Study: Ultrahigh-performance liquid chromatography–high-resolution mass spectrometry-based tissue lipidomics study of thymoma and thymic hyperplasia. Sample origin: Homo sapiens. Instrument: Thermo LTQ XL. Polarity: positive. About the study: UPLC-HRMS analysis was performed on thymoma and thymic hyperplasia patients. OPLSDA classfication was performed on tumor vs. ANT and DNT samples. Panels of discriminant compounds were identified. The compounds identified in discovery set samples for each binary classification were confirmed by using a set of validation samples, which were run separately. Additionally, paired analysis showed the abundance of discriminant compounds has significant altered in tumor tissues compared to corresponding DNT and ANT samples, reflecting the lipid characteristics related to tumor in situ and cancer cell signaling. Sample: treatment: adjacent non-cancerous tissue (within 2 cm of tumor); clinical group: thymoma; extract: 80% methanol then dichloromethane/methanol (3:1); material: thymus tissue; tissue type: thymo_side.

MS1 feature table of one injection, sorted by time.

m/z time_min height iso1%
764.570 15.31 1.5e3 -
668.652 15.33 6.2e3 -
638.652 15.33 2.5e3 -
160.096 15.33 2.4e3 -
824.732 15.33 1.9e3 -
151.096 15.35 6.9e3 -
659.521 15.35 2.4e3 -
368.424 15.35 1.8e3 -
196.831 15.35 1.8e3 -
425.361 15.35 1.6e3 -
336.310 15.35 1.6e3 -
958.803 15.36 7.3e3 66
905.759 15.36 6.1e3 -
809.702 15.36 3.4e3 -
636.626 15.36 3.1e3 -
565.564 15.36 2.7e3 -
610.611 15.36 2.6e3 -
267.065 15.36 2.5e3 -
902.741 15.36 2.5e3 -
284.330 15.36 2.2e3 -
154.072 15.36 2.2e3 -
759.220 15.36 2.1e3 -
658.622 15.36 2.0e3 -
656.615 15.36 1.9e3 -
356.351 15.36 1.7e3 -
360.310 15.36 1.3e3 -
722.626 15.38 3.2e3 -
716.637 15.38 2.9e3 -
663.529 15.38 2.4e3 -
170.066 15.38 2.4e3 -
686.554 15.38 1.9e3 -
616.575 15.38 1.8e3 -
732.829 15.40 5.9e3 -
273.493 15.40 5.3e3 -
733.832 15.40 4.6e3 -
672.638 15.40 3.7e3 -
695.536 15.40 3.1e3 -
429.327 15.40 3.1e3 -
669.656 15.40 2.8e3 -
936.818 15.40 2.7e3 -
1022.757 15.40 2.6e3 -
923.770 15.40 2.5e3 -
1043.767 15.40 2.0e3 -
134.080 15.40 1.7e3 -
177.008 15.40 1.7e3 -
648.626 15.42 2.6e3 -
838.710 15.42 2.0e3 -
876.761 15.42 1.9e3 -
315.425 15.42 1.5e3 -
906.773 15.43 7.1e3 60
198.644 15.43 4.7e3 -
205.074 15.43 3.2e3 -
880.757 15.43 3.0e3 -
628.585 15.43 2.9e3 -
849.734 15.43 2.8e3 -
618.229 15.43 2.6e3 -
812.694 15.43 2.5e3 -
610.574 15.43 2.4e3 -
438.347 15.43 2.2e3 -
275.117 15.43 2.1e3 -
874.747 15.43 2.0e3 -
275.211 15.43 1.9e3 -
620.595 15.43 1.9e3 -
930.772 15.45 7.3e3 -
523.599 15.45 3.4e3 -
676.658 15.45 2.9e3 -
607.562 15.45 2.6e3 -
118.141 15.45 2.2e3 -
582.580 15.45 2.0e3 -
303.308 15.45 1.9e3 -
186.112 15.45 1.9e3 -
273.253 15.45 1.8e3 -
298.346 15.45 1.7e3 -
999.742 15.47 2.4e3 -
886.746 15.47 2.1e3 -
652.622 15.47 2.0e3 -
860.732 15.49 3.3e3 -
814.673 15.49 3.2e3 -
122.080 15.49 3.1e3 -
666.637 15.49 2.3e3 -
284.294 15.49 2.1e3 -
774.657 15.50 5.1e3 -
112.050 15.50 4.8e3 -
714.649 15.50 3.4e3 -
776.676 15.50 2.3e3 -
694.633 15.50 2.2e3 -
174.054 15.50 2.2e3 -
920.753 15.50 2.2e3 -
103.094 15.50 1.7e3 -
196.747 15.52 6.9e3 -
931.776 15.52 3.7e3 -
223.075 15.52 2.9e3 -
218.211 15.52 2.3e3 -
425.360 15.52 2.1e3 -
362.150 15.52 2.0e3 -
142.086 15.52 1.8e3 -
834.715 15.54 4.1e3 -
941.797 15.54 3.5e3 -
854.742 15.54 1.7e3 -
912.761 15.56 3.2e3 83
